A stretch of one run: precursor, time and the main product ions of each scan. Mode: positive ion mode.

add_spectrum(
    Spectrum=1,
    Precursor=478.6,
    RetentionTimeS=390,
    mass=[107.0, 164.9, 235.2, 318.9, 324.9, 329.2, 359.3, 434.3, 435.3, 478.3],
    y=[5, 5, 5, 5, 5, 6, 5, 17, 6, 100]
)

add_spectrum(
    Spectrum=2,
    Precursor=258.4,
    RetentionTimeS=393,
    mass=[101.9, 163.1, 166.9, 176.0, 180.0, 214.1, 247.6, 256.3, 256.3, 258.3],
    y=[5, 6, 5, 5, 7, 5, 11, 7, 9, 100]
)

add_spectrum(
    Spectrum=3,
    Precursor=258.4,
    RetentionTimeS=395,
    mass=[123.1, 164.0, 191.0, 199.1, 219.1, 219.9, 225.1, 256.3, 256.3, 258.3],
    y=[5, 6, 7, 7, 5, 6, 5, 12, 6, 100]
)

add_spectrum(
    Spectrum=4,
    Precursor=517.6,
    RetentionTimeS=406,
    mass=[81.0, 281.2, 305.9, 388.8, 406.2, 431.2, 452.3, 485.8, 495.3, 517.4],
    y=[13, 11, 10, 10, 10, 10, 10, 11, 11, 100]
)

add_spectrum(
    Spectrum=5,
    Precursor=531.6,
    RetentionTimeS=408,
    mass=[162.1, 285.1, 365.2, 388.7, 404.3, 405.3, 449.0, 485.2, 531.3, 531.4],
    y=[8, 9, 9, 9, 32, 11, 8, 8, 10, 100]
)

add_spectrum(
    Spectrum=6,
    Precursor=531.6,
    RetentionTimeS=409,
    mass=[121.1, 220.1, 249.2, 372.2, 404.3, 405.3, 406.3, 421.9, 478.6, 531.4],
    y=[4, 4, 4, 5, 34, 7, 5, 4, 5, 100]
)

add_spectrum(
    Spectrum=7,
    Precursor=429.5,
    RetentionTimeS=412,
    mass=[111.3, 226.9, 304.9, 311.1, 311.3, 350.9, 358.1, 371.1, 427.3, 429.3],
    y=[7, 21, 7, 7, 6, 6, 6, 6, 8, 100]
)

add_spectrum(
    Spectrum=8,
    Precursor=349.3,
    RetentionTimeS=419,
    mass=[119.0, 203.1, 231.0, 249.9, 262.6, 270.3, 271.3, 347.2, 349.2, 349.3],
    y=[4, 4, 4, 4, 3, 11, 4, 4, 100, 4]
)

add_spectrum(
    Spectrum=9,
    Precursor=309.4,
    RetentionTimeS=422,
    mass=[157.0, 190.5, 192.1, 257.1, 263.4, 268.0, 282.1, 309.1, 309.1, 309.2],
    y=[9, 9, 9, 8, 10, 7, 7, 7, 12, 100]
)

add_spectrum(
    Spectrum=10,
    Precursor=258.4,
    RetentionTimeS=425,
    mass=[69.1, 103.1, 126.1, 144.1, 170.0, 232.9, 252.7, 256.3, 258.2, 258.3],
    y=[7, 7, 7, 6, 6, 8, 7, 8, 7, 100]
)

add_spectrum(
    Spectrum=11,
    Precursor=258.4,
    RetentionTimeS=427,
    mass=[53.6, 120.4, 172.4, 193.9, 197.0, 198.0, 200.6, 256.3, 256.3, 258.3],
    y=[8, 7, 8, 8, 9, 6, 9, 11, 12, 100]
)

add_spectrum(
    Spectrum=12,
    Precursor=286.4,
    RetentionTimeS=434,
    mass=[204.8, 204.9, 212.1, 220.9, 268.3, 275.9, 284.3, 284.3, 286.3, 286.4],
    y=[2, 2, 2, 3, 2, 2, 2, 14, 100, 3]
)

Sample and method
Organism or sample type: Cyanobacteria
Mass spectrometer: maXis
Preparation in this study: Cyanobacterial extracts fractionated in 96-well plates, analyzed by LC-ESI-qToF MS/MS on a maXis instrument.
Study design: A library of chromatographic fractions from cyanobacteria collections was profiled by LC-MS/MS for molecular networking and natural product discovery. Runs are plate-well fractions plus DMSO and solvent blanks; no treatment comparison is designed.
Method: LC-ESI-qToF MS/MS, maXis
Data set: Cyanobacteria
Repository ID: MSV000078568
